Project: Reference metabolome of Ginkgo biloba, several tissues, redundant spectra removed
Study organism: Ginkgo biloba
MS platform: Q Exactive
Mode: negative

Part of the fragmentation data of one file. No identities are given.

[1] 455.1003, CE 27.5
455.101	100
217.052	41
191.055	21
165.055	21
93.033	12
199.041	8
365.105	5
147.044	5
393.100	5
149.060	5
173.045	4
193.050	4
111.044	3
137.023	3
109.028	3
107.049	3
85.028	3
99.044	2

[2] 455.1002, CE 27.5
455.101	100
217.052	36
165.055	20
191.055	19
93.033	10
199.041	8
149.060	5
365.105	5
147.044	5
173.045	5
393.101	5
193.050	4
85.028	3
111.044	3
107.049	3
109.028	2
58.005	2
137.023	2

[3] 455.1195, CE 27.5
153.018	100
133.049	45
133.013	33
167.034	19
115.002	13
151.003	10
71.012	10
83.012	5
89.023	5
125.023	5
139.039	4
87.007	3

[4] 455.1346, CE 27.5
305.067	100
125.023	51
137.023	23
167.034	14
139.039	14
165.018	13
179.034	12
219.066	11
109.028	10
343.083	7
221.045	6
177.019	6
123.044	6
164.011	5
111.044	5
93.033	5
161.024	4
72.992	4

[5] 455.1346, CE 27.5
305.067	100
125.023	51
137.023	23
167.034	14
139.039	14
165.018	13
179.034	12
219.066	11
109.028	10
343.083	7
221.045	6
177.019	6
123.044	6
164.011	5
111.044	5
93.033	5
161.024	4
72.992	4

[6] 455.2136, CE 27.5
395.192	100
263.150	54
101.023	34
96.959	32
71.012	30
72.992	28
59.012	28
249.113	21
73.028	16
85.028	16
113.023	15
161.045	12
241.002	9
367.141	9
173.045	9
293.140	8
109.028	7
89.023	7

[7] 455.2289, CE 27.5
395.208	100
59.012	88
101.023	31
71.012	25
161.044	20
85.028	13
113.023	12
73.028	10
89.023	10
233.154	7
83.012	6
396.211	5
119.034	4
99.007	3
87.007	3

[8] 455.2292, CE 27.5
59.012	100
395.208	5
161.045	4
166.026	4
181.050	4
71.012	3

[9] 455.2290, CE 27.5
395.208	100
59.012	81
101.023	38
71.012	30
161.044	17
85.028	14
113.023	12
153.018	12
89.023	12
73.028	11
83.012	8
61.987	8
109.028	7
233.154	6
119.034	5
396.209	4
159.029	4
99.007	4

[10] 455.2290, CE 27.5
59.012	100
395.208	5
161.045	5
166.026	5
181.050	4
71.012	4

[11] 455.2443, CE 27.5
134.036	100
178.026	78
135.044	16
137.023	11
133.028	11
455.245	7
397.226	6
411.254	5
139.039	5
373.276	4
96.959	4

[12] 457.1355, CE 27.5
72.992	100
383.135	33
395.135	20
125.023	14
457.134	11
325.093	9
115.039	8
87.044	8
195.102	7
413.145	6
113.023	6
223.097	6
173.045	5
241.107	5
321.135	5
97.028	4
259.135	4
177.091	4

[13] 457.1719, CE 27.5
89.023	100
148.052	67
71.012	67
59.012	63
125.023	45
233.066	37
293.088	27
163.075	19
99.007	16
101.023	15
97.028	14
149.045	14
131.034	11
73.028	11
85.028	8
191.055	8
115.039	8
69.033	7

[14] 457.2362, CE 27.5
152.995	100
78.958	47
457.236	6
96.968	6
171.006	5

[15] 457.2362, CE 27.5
152.995	100
78.958	58
457.236	13
96.968	5
171.006	3

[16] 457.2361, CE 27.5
152.995	100
78.958	60
457.236	11
96.968	6

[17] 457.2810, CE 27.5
277.217	100
89.023	12
59.012	11
179.055	10
71.012	7
107.049	6
278.220	4

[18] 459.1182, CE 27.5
459.118	100
99.044	33
96.959	30
57.033	26
315.076	20
59.012	18
161.044	16
101.023	14
397.117	5
125.023	4
71.012	4
297.065	4
235.117	3
85.028	2
89.023	2
113.023	2
241.001	2
83.012	1

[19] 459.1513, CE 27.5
153.055	100
96.959	47
99.044	44
57.033	35
125.023	30
59.012	28
261.077	25
147.044	25
101.023	17
71.012	14
165.055	11
233.009	10
89.023	9
149.045	8
217.014	8
245.009	7
113.023	7
109.028	7

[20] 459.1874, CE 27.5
459.188	100
177.040	27
281.139	23
71.012	22
75.007	22
147.044	19
129.018	17
99.007	16
59.012	12
237.149	11
89.023	10
171.117	9
87.007	8
85.028	7
123.080	7
195.050	5
149.044	5
57.033	4

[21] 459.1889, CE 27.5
89.023	100
59.012	69
71.012	67
293.088	59
125.023	47
233.066	43
423.129	35
165.091	34
244.001	28
459.189	25
109.028	23
242.993	21
72.992	21
101.023	20
99.007	19
164.083	18
149.045	18
153.018	17

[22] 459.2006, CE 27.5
459.200	100
96.959	15
423.226	15
59.012	15
128.034	14
137.023	12
88.039	9
89.023	8
71.012	8
93.033	7
414.235	6
415.232	6
98.954	5
125.023	5
173.045	5
101.023	5
241.120	5
119.034	5

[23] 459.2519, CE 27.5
152.995	100
78.958	48
459.252	8
96.968	5
171.005	4

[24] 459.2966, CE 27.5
279.233	100
89.023	18
59.012	14
71.012	12
179.055	11
152.995	4
280.238	3
113.023	3
361.239	3

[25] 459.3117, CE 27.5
459.312	100
107.049	46
119.049	9
152.995	8
397.312	8
415.322	8
93.033	6
121.028	5
78.958	4
143.049	3
161.060	3
315.233	2

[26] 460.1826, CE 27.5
460.183	100
88.039	45
59.012	28
71.012	22
115.002	16
89.023	14
101.023	11
119.034	11
345.155	8
132.029	7
73.028	6
161.045	5
344.172	3
179.055	3
113.023	3
301.165	3
236.130	2
85.028	2

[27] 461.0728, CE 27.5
154.998	100
305.067	88
125.023	63
142.997	55
137.023	38
317.067	29
124.987	27
461.073	23
167.034	22
139.039	20
165.018	16
83.012	15
231.066	15
179.034	13
109.028	12
177.018	11
219.066	10
149.023	10

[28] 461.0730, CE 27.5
154.997	100
305.067	87
125.023	63
142.997	56
137.023	35
317.066	31
124.987	27
461.073	20
167.034	18
139.039	18
165.018	17
231.066	17
83.012	15
179.034	15
177.018	12
109.028	11
273.077	11
219.066	11

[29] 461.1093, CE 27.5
193.050	100
135.044	36
134.036	31
179.034	30
178.026	27
281.067	18
149.060	12
221.081	5
167.070	4
137.023	4

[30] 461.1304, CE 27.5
59.012	100
151.075	41
107.085	12
71.012	11
89.023	11
255.087	11
195.066	10
101.023	9
281.139	8
401.146	8
113.023	7
96.959	6
169.086	6
119.034	5
103.002	5
213.076	5
85.028	4

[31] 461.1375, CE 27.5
367.141	100
151.003	94
125.023	71
109.028	65
153.018	64
401.200	63
113.023	58
210.959	56
178.026	55
133.028	37
59.012	36
61.987	35
423.127	34
167.033	28
177.057	26
104.042	23
103.047	22
68.960	19

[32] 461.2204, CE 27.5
401.197	100
367.140	30
125.023	22
386.174	21
461.218	19
113.023	17
423.130	12
124.015	8
273.113	8
139.039	7
72.992	6
283.098	6
135.044	5
402.201	5
150.031	5
281.046	5
231.138	5
289.145	4

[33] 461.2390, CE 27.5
461.240	100
315.182	81
101.023	58
71.012	44
59.012	30
161.044	29
113.023	29
85.028	25
73.028	22
367.140	17
83.012	15
72.992	14
423.128	14
125.023	10
351.145	9
99.007	8
89.023	6
425.144	6

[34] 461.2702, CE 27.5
259.098	100
461.270	31
231.103	10
147.044	8
174.031	7
175.039	7
215.107	6
216.042	6
260.103	4
149.060	4

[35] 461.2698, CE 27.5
259.098	100
231.102	48
203.107	16
133.028	15
446.269	9
267.234	7
260.101	4
105.033	3
159.044	3

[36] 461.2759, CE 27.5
59.012	100
327.218	5

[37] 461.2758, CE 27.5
59.012	100
327.218	5

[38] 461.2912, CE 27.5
461.291	100
145.028	62
119.049	36
117.033	32
163.039	13
121.028	9
152.995	7
118.041	6
78.958	5
162.031	4
123.044	3
154.999	2
133.028	2

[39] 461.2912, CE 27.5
461.291	100
145.028	66
119.049	41
117.033	36
163.039	14
121.028	10
118.041	5
152.995	5
78.958	4
162.031	4
133.028	3
116.927	3
123.044	3

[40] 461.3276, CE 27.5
81.033	100
461.328	94
135.080	22
137.096	15
179.071	10
179.107	8
93.070	5
152.995	4
95.049	4
97.065	3
59.012	3
417.300	3

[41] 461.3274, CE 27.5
81.033	100
461.327	79
135.080	16
137.096	13
179.071	9
179.107	6
93.070	5
97.065	4
177.091	3
95.049	3
152.995	3

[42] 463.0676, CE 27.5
153.018	100
109.028	71
179.034	47
135.044	40
311.056	24
151.003	20
433.093	20
133.028	19
177.019	11
285.040	10
390.076	9
227.034	9
256.037	8
270.055	6
125.023	5
375.050	5
387.052	5
81.033	5

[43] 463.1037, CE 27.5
153.018	100
463.105	100
109.028	76
179.034	36
135.044	30
151.003	24
433.093	22
133.028	18
311.057	14
177.018	13
390.075	11
227.035	10
285.040	9
125.023	9
256.038	8
81.033	7
430.070	7
270.053	7

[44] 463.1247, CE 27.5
157.050	100
113.059	80
125.023	3

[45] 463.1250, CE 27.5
257.082	100
107.049	55
213.092	24
59.012	17
106.041	10
93.033	6
89.023	6
403.197	5
71.012	5
258.085	4

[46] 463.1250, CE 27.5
257.082	100
107.049	55
213.092	24
59.012	17
106.041	10
93.033	6
89.023	6
403.197	5
71.012	5
258.085	4

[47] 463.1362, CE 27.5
317.067	100
231.066	87
125.023	68
149.023	54
137.023	49
273.077	42
177.018	30
167.034	28
139.039	23
191.034	17
116.927	15
109.028	13
229.050	10
176.010	8
151.039	7
123.044	6
111.044	6
175.024	6

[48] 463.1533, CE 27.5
179.034	100
135.044	84

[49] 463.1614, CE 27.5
87.007	100
327.124	80
149.023	66
165.055	56
463.163	53
150.031	39
312.101	27
164.047	22
195.066	20
59.012	19
179.070	19
167.034	17
146.036	10
375.147	9
101.023	9
123.044	8
121.029	8
89.023	7

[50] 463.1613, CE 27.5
87.007	100
327.124	92
165.055	67
149.023	60
463.162	52
150.031	43
312.100	35
195.066	26
164.047	24
179.070	20
59.012	17
146.036	15
375.145	10
167.034	8
121.028	7
89.023	7
123.044	7
147.044	5

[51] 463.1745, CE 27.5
72.974	100
327.218	57
134.974	48
369.146	27
313.034	18
155.107	17
425.137	17
125.023	17
133.967	16
113.023	12
151.003	12
60.974	9
309.208	9
247.207	9
445.056	9
375.051	9
171.102	8
291.198	8

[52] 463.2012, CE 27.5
309.041	100
281.046	40
237.056	16
109.028	15
310.047	15
311.056	12
72.974	11
265.050	11
153.018	11
253.051	10
209.060	9
327.218	6
134.974	6
225.055	5
133.028	4
145.028	4
282.050	4
125.023	4

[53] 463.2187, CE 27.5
463.219	100
89.023	92
59.012	81
71.012	62
101.023	56
149.044	52
113.023	23
73.028	22
99.007	21
403.197	18
85.028	18
119.034	16
131.034	16
191.055	13
161.045	8
83.012	7
96.959	7
179.056	6

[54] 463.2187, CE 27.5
463.219	100
89.023	80
59.012	76
71.012	55
101.023	50
149.044	46
73.028	20
99.007	20
113.023	20
119.034	19
85.028	14
131.034	13
191.055	12
96.959	11
403.198	11
161.045	8
331.176	8
179.055	7

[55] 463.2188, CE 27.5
463.219	100
101.023	30
71.012	26
331.176	25
59.012	23
89.023	19
73.028	12
85.028	10
161.045	10
113.023	9
99.007	9
149.044	6
83.012	4
119.034	3
169.122	3
125.023	3
233.066	3
131.034	3

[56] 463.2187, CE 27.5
463.219	100
89.023	76
149.044	51
59.012	50
71.012	43
101.023	40
99.007	18
331.177	18
73.028	14
113.023	14
131.034	11
85.028	11
191.055	10
251.077	10
119.034	10
161.045	9
221.066	6
125.023	6

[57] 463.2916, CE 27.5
59.012	100
329.234	4

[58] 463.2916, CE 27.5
59.012	100

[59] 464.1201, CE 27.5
317.067	100
231.066	77
146.045	61
125.023	57
149.023	52
137.023	47
273.077	42
167.034	29
177.018	26
139.039	23
102.055	22
128.034	19
191.034	14
109.028	12
59.012	9
176.011	8
229.050	7
405.143	6

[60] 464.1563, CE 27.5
61.987	100

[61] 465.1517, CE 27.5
465.151	100
128.034	68
102.055	66
146.045	56
292.119	12
336.109	12
101.023	10
165.055	8
59.012	6
130.065	6
156.044	5
71.012	5
447.141	3
85.028	3
84.044	3
73.028	3
259.109	3
113.023	2

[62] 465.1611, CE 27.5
191.055	100
125.023	62
285.041	17
152.010	12
437.110	11
259.061	8
151.003	8
85.028	7
217.050	6
303.052	6
275.056	6
447.094	5
59.012	5
124.015	5
57.033	5
178.998	5
153.018	4
175.039	4

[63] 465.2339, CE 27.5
59.012	100
89.023	76
71.012	56
115.039	38
101.023	37
433.208	34
119.034	32
253.144	32
113.023	24
123.080	19
191.143	16
271.155	16
85.028	14
179.055	12
209.154	9
161.045	7
81.033	7
109.065	7

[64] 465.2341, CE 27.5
59.012	100
405.213	26
89.023	23
71.012	19
101.023	15
161.044	12
119.034	11
113.023	10
243.160	8
179.055	6
85.028	5
73.028	3

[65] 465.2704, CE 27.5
465.271	100
59.012	46
101.023	10
71.012	7
85.028	5
447.260	4
73.028	4
405.251	3
113.023	3
83.012	3
99.007	2

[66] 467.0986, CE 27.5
109.028	100
313.072	73
153.018	64
298.048	32
125.023	31
351.145	31
305.067	21
137.023	17
317.067	16
269.046	14
231.066	12
167.034	11
139.039	11
273.077	9
134.036	8
165.019	8
177.018	8
179.034	8

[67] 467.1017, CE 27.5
120.995	100
327.088	82
315.088	66
297.040	29
241.050	27
312.064	21
351.145	14
253.050	13
256.074	13
300.064	12
225.055	12
315.124	9
269.046	9
296.069	8
213.055	7
121.029	6
197.060	5
281.046	4

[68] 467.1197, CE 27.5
305.067	100
125.023	66
137.023	30
351.145	25
467.120	23
167.034	20
165.018	19
139.039	16
179.034	15
219.066	15
109.028	10
221.045	7
164.010	6
177.055	5
59.012	5
261.076	5
111.044	5
123.007	4

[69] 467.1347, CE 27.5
289.072	100
467.136	61
109.028	37
351.145	32
137.023	28
125.023	28
123.044	25
301.072	24
245.082	24
203.071	21
151.039	19
149.023	16
215.071	14
205.050	12
179.034	12
161.060	11
139.039	10
97.028	9

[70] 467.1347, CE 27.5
125.023	100
305.067	68
467.136	50
137.023	47
231.066	37
317.067	37
167.034	32
139.039	32
109.028	26
177.019	23
273.077	23
165.018	21
134.036	21
179.034	18
151.039	16
221.045	14
191.034	14
149.023	14

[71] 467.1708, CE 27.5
467.167	100
59.012	62
61.987	50
407.221	40
351.145	40
71.012	34
89.023	32
101.023	30
173.045	18
431.192	16
113.023	15
406.216	15
119.033	11
96.959	10
177.019	10
161.045	9
179.055	9
72.992	9

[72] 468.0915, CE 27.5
138.019	100
61.987	29
468.092	7
108.020	6

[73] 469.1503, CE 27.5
289.072	100
109.028	20
245.082	17
123.044	14
203.071	13
469.151	12
137.023	12
125.023	11
205.050	10
151.039	9
327.088	8
165.018	8
149.023	6
179.034	6
161.060	6
315.088	5
97.028	5
187.039	5

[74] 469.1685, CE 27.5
116.927	100
469.169	37
99.924	24
451.159	20
465.137	9
115.919	7
245.963	5
219.982	3
201.973	3
